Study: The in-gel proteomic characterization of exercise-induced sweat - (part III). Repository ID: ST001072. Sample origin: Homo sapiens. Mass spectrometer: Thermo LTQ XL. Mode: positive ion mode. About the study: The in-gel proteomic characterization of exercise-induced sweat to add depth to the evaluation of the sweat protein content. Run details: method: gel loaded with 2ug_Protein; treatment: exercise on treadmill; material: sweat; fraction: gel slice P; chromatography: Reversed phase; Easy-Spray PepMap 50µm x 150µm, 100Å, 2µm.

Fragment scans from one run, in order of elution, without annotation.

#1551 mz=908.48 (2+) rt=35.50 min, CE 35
Peak m/z & norm. int. \\
540.25 & 51 \\
621.32 & 52 \\
639.32 & 124 \\
657.40 & 58 \\
751.27 & 38 \\
778.27 & 142 \\
795.91 & 36 \\
796.52 & 285 \\
797.50 & 69 \\
801.70 & 86 \\
814.41 & 139 \\
1002.55 & 999 \\
1003.71 & 235 \\
1131.72 & 90 \\
1159.72 & 427 \\
1160.75 & 133 \\
1230.79 & 42 \\
1258.75 & 169 \\
1259.89 & 57 \\
1387.77 & 81 \\
1669.78 & 98 \\
1670.92 & 57 \\

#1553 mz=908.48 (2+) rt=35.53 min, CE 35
Peak m/z & norm. int. \\
489.28 & 30 \\
540.27 & 49 \\
621.27 & 52 \\
639.35 & 113 \\
657.44 & 54 \\
778.35 & 145 \\
795.93 & 36 \\
796.55 & 266 \\
801.48 & 56 \\
814.37 & 129 \\
889.41 & 45 \\
1002.61 & 999 \\
1131.59 & 60 \\
1159.66 & 454 \\
1258.68 & 181 \\
1387.73 & 88 \\
1669.92 & 111 \\

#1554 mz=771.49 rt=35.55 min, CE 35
Peak m/z & norm. int. \\
300.10 & 236 \\
359.37 & 284 \\
368.27 & 139 \\
385.37 & 193 \\
395.24 & 172 \\
413.24 & 788 \\
423.16 & 222 \\
458.47 & 480 \\
467.34 & 201 \\
481.40 & 334 \\
484.43 & 149 \\
494.21 & 184 \\
498.31 & 324 \\
508.20 & 321 \\
512.40 & 728 \\
526.27 & 999 \\
536.23 & 163 \\
580.51 & 225 \\
587.39 & 164 \\
597.46 & 159 \\
607.36 & 153 \\
625.45 & 525 \\

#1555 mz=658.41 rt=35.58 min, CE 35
Peak m/z & norm. int. \\
201.06 & 140 \\
213.04 & 57 \\
228.23 & 51 \\
246.22 & 209 \\
300.02 & 620 \\
354.11 & 86 \\
359.24 & 222 \\
368.27 & 114 \\
385.09 & 243 \\
395.22 & 155 \\
399.09 & 184 \\
413.17 & 897 \\
423.12 & 154 \\
458.43 & 999 \\
466.62 & 93 \\
467.27 & 241 \\
484.37 & 319 \\
494.32 & 180 \\
512.25 & 406 \\
621.29 & 170 \\
639.37 & 659 \\
640.47 & 173 \\

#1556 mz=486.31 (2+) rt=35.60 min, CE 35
Peak m/z & norm. int. \\
173.10 & 215 \\
201.05 & 206 \\
246.15 & 62 \\
269.10 & 58 \\
314.11 & 87 \\
385.16 & 49 \\
386.32 & 191 \\
458.38 & 32 \\
467.50 & 52 \\
468.30 & 75 \\
469.25 & 34 \\
477.43 & 31 \\
587.46 & 102 \\
658.50 & 533 \\
726.52 & 107 \\
771.58 & 999 \\
807.50 & 34 \\
825.48 & 105 \\

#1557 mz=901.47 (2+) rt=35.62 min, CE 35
Peak m/z & norm. int. \\
540.29 & 75 \\
639.29 & 112 \\
764.44 & 109 \\
768.32 & 127 \\
777.61 & 74 \\
778.56 & 103 \\
779.52 & 111 \\
782.39 & 242 \\
786.54 & 77 \\
800.56 & 98 \\
878.67 & 82 \\
882.56 & 125 \\
883.39 & 138 \\
1002.59 & 999 \\
1003.72 & 85 \\
1016.58 & 353 \\
1131.62 & 274 \\
1145.57 & 613 \\
1230.64 & 114 \\
1244.71 & 224 \\
1373.82 & 139 \\
1655.73 & 151 \\

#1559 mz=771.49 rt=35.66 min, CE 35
Peak m/z & norm. int. \\
300.10 & 180 \\
314.22 & 134 \\
359.31 & 248 \\
385.32 & 173 \\
413.19 & 849 \\
423.27 & 172 \\
458.43 & 488 \\
467.37 & 148 \\
481.35 & 307 \\
484.27 & 188 \\
494.26 & 186 \\
498.33 & 327 \\
508.24 & 305 \\
512.22 & 887 \\
526.27 & 999 \\
536.37 & 199 \\
580.34 & 249 \\
587.42 & 136 \\
597.47 & 203 \\
607.28 & 131 \\
625.54 & 393 \\
753.62 & 147 \\

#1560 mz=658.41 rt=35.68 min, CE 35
Peak m/z & norm. int. \\
201.01 & 134 \\
213.05 & 60 \\
246.20 & 190 \\
300.09 & 551 \\
354.13 & 103 \\
359.27 & 210 \\
368.29 & 109 \\
385.33 & 224 \\
395.20 & 131 \\
399.12 & 191 \\
413.11 & 855 \\
423.22 & 155 \\
441.29 & 76 \\
458.32 & 999 \\
466.52 & 73 \\
467.39 & 288 \\
484.25 & 335 \\
494.31 & 163 \\
512.27 & 282 \\
621.26 & 123 \\
639.42 & 444 \\
640.43 & 161 \\

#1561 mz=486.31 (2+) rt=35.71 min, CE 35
Peak m/z & norm. int. \\
173.12 & 220 \\
200.98 & 233 \\
246.27 & 68 \\
269.08 & 58 \\
314.21 & 72 \\
385.06 & 60 \\
386.26 & 174 \\
458.40 & 39 \\
467.38 & 32 \\
468.14 & 93 \\
469.14 & 49 \\
587.52 & 100 \\
658.48 & 550 \\
708.23 & 33 \\
726.42 & 113 \\
771.59 & 999 \\
825.44 & 101 \\

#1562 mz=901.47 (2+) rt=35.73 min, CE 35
Peak m/z & norm. int. \\
639.52 & 150 \\
764.58 & 78 \\
768.41 & 160 \\
777.55 & 103 \\
778.62 & 108 \\
779.60 & 110 \\
782.49 & 283 \\
794.53 & 79 \\
800.52 & 115 \\
882.70 & 203 \\
883.55 & 112 \\
891.54 & 76 \\
1002.60 & 999 \\
1003.68 & 90 \\
1016.75 & 455 \\
1131.61 & 247 \\
1145.63 & 593 \\
1230.69 & 147 \\
1244.69 & 214 \\
1373.86 & 124 \\
1442.72 & 74 \\
1655.77 & 135 \\

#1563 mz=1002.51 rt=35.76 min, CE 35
Peak m/z & norm. int. \\
489.39 & 110 \\
496.49 & 103 \\
514.36 & 97 \\
625.42 & 209 \\
643.43 & 125 \\
703.50 & 435 \\
722.48 & 77 \\
739.45 & 92 \\
740.46 & 221 \\
757.54 & 181 \\
818.55 & 143 \\
821.62 & 202 \\
838.46 & 377 \\
839.51 & 243 \\
855.93 & 173 \\
856.58 & 592 \\
953.15 & 125 \\
957.90 & 86 \\
966.20 & 99 \\
983.48 & 231 \\
984.58 & 999 \\
985.76 & 344 \\

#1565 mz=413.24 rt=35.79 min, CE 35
Peak m/z & norm. int. \\
157.06 & 66 \\
182.99 & 121 \\
185.15 & 215 \\
201.21 & 95 \\
210.94 & 65 \\
229.11 & 296 \\
284.20 & 44 \\
299.60 & 156 \\
300.24 & 475 \\
314.17 & 180 \\
323.96 & 71 \\
341.61 & 44 \\
342.26 & 84 \\
367.17 & 101 \\
368.19 & 99 \\
369.22 & 49 \\
385.16 & 999 \\
393.03 & 49 \\
394.53 & 196 \\
395.17 & 437 \\
396.17 & 47 \\
403.54 & 52 \\

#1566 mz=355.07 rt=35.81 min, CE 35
Peak m/z & norm. int. \\
266.99 & 999 \\
284.88 & 150 \\
337.11 & 75 \\
339.19 & 40 \\

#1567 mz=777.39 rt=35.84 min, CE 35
Peak m/z & norm. int. \\
276.29 & 131 \\
388.29 & 62 \\
390.39 & 98 \\
447.33 & 300 \\
568.30 & 61 \\
585.34 & 117 \\
586.35 & 153 \\
603.29 & 65 \\
630.44 & 62 \\
633.53 & 365 \\
690.49 & 90 \\
715.40 & 176 \\
716.38 & 142 \\
731.88 & 69 \\
733.42 & 208 \\
741.47 & 171 \\
742.41 & 257 \\
747.42 & 119 \\
758.81 & 367 \\
759.55 & 999 \\
760.49 & 883 \\
763.46 & 74 \\

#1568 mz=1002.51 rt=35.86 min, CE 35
Peak m/z & norm. int. \\
360.29 & 98 \\
489.32 & 170 \\
514.41 & 98 \\
643.34 & 143 \\
703.41 & 341 \\
740.45 & 223 \\
757.35 & 145 \\
803.43 & 101 \\
818.41 & 136 \\
821.47 & 274 \\
828.49 & 151 \\
838.50 & 191 \\
839.59 & 158 \\
856.51 & 704 \\
866.49 & 90 \\
874.61 & 99 \\
953.10 & 105 \\
966.59 & 165 \\
980.81 & 87 \\
983.14 & 99 \\
984.46 & 999 \\
985.53 & 407 \\

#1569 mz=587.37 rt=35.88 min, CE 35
Peak m/z & norm. int. \\
228.22 & 32 \\
229.17 & 61 \\
246.18 & 62 \\
324.08 & 99 \\
342.09 & 179 \\
359.38 & 97 \\
395.23 & 46 \\
413.35 & 84 \\
423.13 & 40 \\
441.42 & 48 \\
458.47 & 105 \\
473.12 & 55 \\
550.89 & 34 \\
552.44 & 36 \\
559.93 & 48 \\
560.72 & 81 \\
567.18 & 58 \\
568.57 & 156 \\
569.43 & 999 \\
570.58 & 61 \\
577.57 & 40 \\
578.48 & 49 \\

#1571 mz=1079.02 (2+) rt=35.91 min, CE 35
Peak m/z & norm. int. \\
893.52 & 33 \\
946.58 & 48 \\
964.55 & 687 \\
1007.45 & 30 \\
1041.56 & 79 \\
1061.03 & 54 \\
1061.71 & 61 \\
1063.53 & 56 \\
1175.56 & 156 \\
1176.56 & 98 \\
1193.56 & 999 \\
1264.74 & 37 \\
1680.83 & 116 \\
1880.86 & 45 \\

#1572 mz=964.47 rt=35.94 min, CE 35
Peak m/z & norm. int. \\
389.16 & 470 \\
488.34 & 511 \\
557.39 & 157 \\
571.22 & 227 \\
575.39 & 196 \\
670.41 & 838 \\
688.44 & 349 \\
739.46 & 159 \\
784.62 & 241 \\
785.43 & 376 \\
802.51 & 581 \\
854.51 & 263 \\
871.61 & 419 \\
872.56 & 518 \\
889.11 & 163 \\
889.72 & 416 \\
911.39 & 152 \\
929.53 & 183 \\
942.02 & 155 \\
945.81 & 150 \\
946.53 & 999 \\
947.57 & 884 \\

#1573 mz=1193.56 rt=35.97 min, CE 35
Peak m/z & norm. int. \\
894.18 & 36 \\
947.70 & 32 \\
1061.08 & 40 \\
1061.76 & 45 \\
1106.31 & 35 \\
1128.62 & 49 \\
1129.37 & 37 \\
1143.92 & 81 \\
1148.65 & 68 \\
1149.84 & 58 \\
1157.68 & 180 \\
1158.63 & 130 \\
1164.77 & 31 \\
1165.78 & 36 \\
1174.71 & 145 \\
1175.53 & 999 \\
1176.66 & 380 \\
1178.70 & 38 \\

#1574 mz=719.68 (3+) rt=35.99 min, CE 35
Peak m/z & norm. int. \\
605.17 & 253 \\
606.20 & 156 \\
622.82 & 198 \\
635.47 & 157 \\
646.17 & 146 \\
659.31 & 151 \\
660.19 & 214 \\
673.57 & 153 \\
675.52 & 347 \\
676.36 & 159 \\
679.24 & 163 \\
684.14 & 217 \\
697.44 & 435 \\
701.18 & 999 \\
702.14 & 956 \\
704.96 & 198 \\
708.13 & 180 \\
710.33 & 427 \\
711.27 & 315 \\
961.24 & 239 \\
971.62 & 465 \\
972.52 & 206 \\

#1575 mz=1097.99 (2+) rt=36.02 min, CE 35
Peak m/z & norm. int. \\
846.19 & 224 \\
860.15 & 116 \\
972.51 & 172 \\
992.19 & 204 \\
1002.63 & 198 \\
1017.22 & 160 \\
1037.72 & 130 \\
1047.35 & 205 \\
1052.26 & 209 \\
1053.15 & 146 \\
1060.84 & 134 \\
1066.39 & 163 \\
1067.57 & 210 \\
1072.63 & 125 \\
1073.78 & 115 \\
1074.80 & 212 \\
1075.86 & 276 \\
1079.52 & 247 \\
1080.49 & 999 \\
1081.27 & 679 \\
1083.53 & 180 \\
1188.54 & 144 \\

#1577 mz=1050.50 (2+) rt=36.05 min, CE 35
Peak m/z & norm. int. \\
802.45 & 39 \\
889.55 & 81 \\
890.62 & 44 \\
893.44 & 46 \\
907.52 & 975 \\
931.94 & 62 \\
988.94 & 39 \\
997.99 & 37 \\
1006.57 & 57 \\
1007.46 & 36 \\
1032.99 & 77 \\
1093.59 & 34 \\
1094.48 & 33 \\
1175.53 & 214 \\
1176.55 & 120 \\
1193.58 & 999 \\
1207.55 & 49 \\
1581.75 & 34 \\
1680.81 & 122 \\

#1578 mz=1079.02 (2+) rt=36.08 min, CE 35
Peak m/z & norm. int. \\
893.63 & 31 \\
946.53 & 33 \\
964.54 & 772 \\
1041.70 & 74 \\
1060.95 & 103 \\
1061.69 & 73 \\
1063.69 & 34 \\
1150.59 & 32 \\
1175.64 & 152 \\
1176.55 & 85 \\
1193.55 & 999 \\
1264.69 & 45 \\
1581.84 & 31 \\
1680.88 & 115 \\
1880.92 & 34 \\

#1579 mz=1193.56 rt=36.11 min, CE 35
Peak m/z & norm. int. \\
728.41 & 33 \\
974.71 & 34 \\
981.36 & 43 \\
990.37 & 33 \\
1012.83 & 32 \\
1061.38 & 34 \\
1063.41 & 49 \\
1128.74 & 76 \\
1131.05 & 43 \\
1140.72 & 39 \\
1144.18 & 65 \\
1147.82 & 65 \\
1148.72 & 50 \\
1149.66 & 42 \\
1157.69 & 184 \\
1158.72 & 167 \\
1165.40 & 36 \\
1166.82 & 31 \\
1171.49 & 47 \\
1174.58 & 85 \\
1175.61 & 999 \\
1176.57 & 392 \\

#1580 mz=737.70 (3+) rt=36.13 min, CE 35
Peak m/z & norm. int. \\
403.29 & 650 \\
516.56 & 332 \\
663.37 & 520 \\
711.08 & 654 \\
719.44 & 279 \\
720.28 & 399 \\
726.48 & 617 \\
766.43 & 375 \\
775.10 & 518 \\
791.57 & 458 \\
848.51 & 324 \\
878.54 & 455 \\
896.60 & 668 \\
904.98 & 576 \\
905.60 & 306 \\
988.96 & 500 \\
991.59 & 273 \\
997.78 & 858 \\
1024.52 & 410 \\
1033.32 & 999 \\
1091.66 & 385 \\
1120.55 & 339 \\

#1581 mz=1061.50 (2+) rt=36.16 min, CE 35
Peak m/z & norm. int. \\
907.51 & 300 \\
912.47 & 137 \\
929.57 & 999 \\
930.54 & 155 \\
943.16 & 90 \\
1000.81 & 91 \\
1009.25 & 339 \\
1014.05 & 84 \\
1028.65 & 88 \\
1029.68 & 124 \\
1043.26 & 272 \\
1044.21 & 451 \\
1175.58 & 141 \\
1176.69 & 170 \\
1193.00 & 91 \\
1193.69 & 196 \\
1194.67 & 84 \\
1215.68 & 366 \\
1216.73 & 217 \\
1229.76 & 140 \\
1702.97 & 96 \\
1703.92 & 121 \\

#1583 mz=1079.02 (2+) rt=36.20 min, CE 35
Peak m/z & norm. int. \\
946.52 & 53 \\
947.49 & 31 \\
964.53 & 640 \\
998.00 & 33 \\
1007.46 & 33 \\
1032.78 & 55 \\
1041.69 & 69 \\
1060.84 & 73 \\
1061.63 & 85 \\
1063.68 & 65 \\
1175.55 & 147 \\
1176.53 & 93 \\
1193.59 & 999 \\
1581.81 & 45 \\
1680.93 & 115 \\
1880.90 & 30 \\

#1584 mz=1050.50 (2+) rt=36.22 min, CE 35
Peak m/z & norm. int. \\
889.51 & 127 \\
890.60 & 58 \\
893.54 & 48 \\
907.45 & 971 \\
932.20 & 83 \\
988.42 & 34 \\
989.40 & 45 \\
998.14 & 72 \\
1006.55 & 43 \\
1007.44 & 43 \\
1019.71 & 60 \\
1032.32 & 175 \\
1033.21 & 155 \\
1093.59 & 39 \\
1175.54 & 247 \\
1176.58 & 198 \\
1193.58 & 999 \\
1207.64 & 68 \\
1278.66 & 41 \\
1680.86 & 120 \\

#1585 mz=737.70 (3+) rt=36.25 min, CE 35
Peak m/z & norm. int. \\
403.28 & 534 \\
516.44 & 301 \\
663.52 & 384 \\
710.79 & 441 \\
719.10 & 317 \\
719.97 & 334 \\
726.08 & 358 \\
726.70 & 341 \\
766.72 & 410 \\
774.82 & 472 \\
791.59 & 339 \\
848.70 & 322 \\
878.56 & 454 \\
896.45 & 341 \\
904.99 & 527 \\
905.65 & 272 \\
962.43 & 342 \\
991.78 & 286 \\
1024.45 & 300 \\
1025.08 & 311 \\
1033.35 & 999 \\
1120.72 & 307 \\

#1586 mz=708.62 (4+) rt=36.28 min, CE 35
Peak m/z & norm. int. \\
535.44 & 186 \\
585.05 & 184 \\
595.19 & 223 \\
641.73 & 238 \\
645.70 & 387 \\
662.34 & 217 \\
672.28 & 204 \\
676.87 & 526 \\
690.13 & 542 \\
691.01 & 999 \\
691.76 & 276 \\
699.36 & 195 \\
740.45 & 542 \\
776.07 & 697 \\
782.57 & 222 \\
832.69 & 528 \\
863.00 & 222 \\
882.14 & 464 \\
886.55 & 206 \\
895.85 & 323 \\
897.66 & 192 \\
968.31 & 406 \\
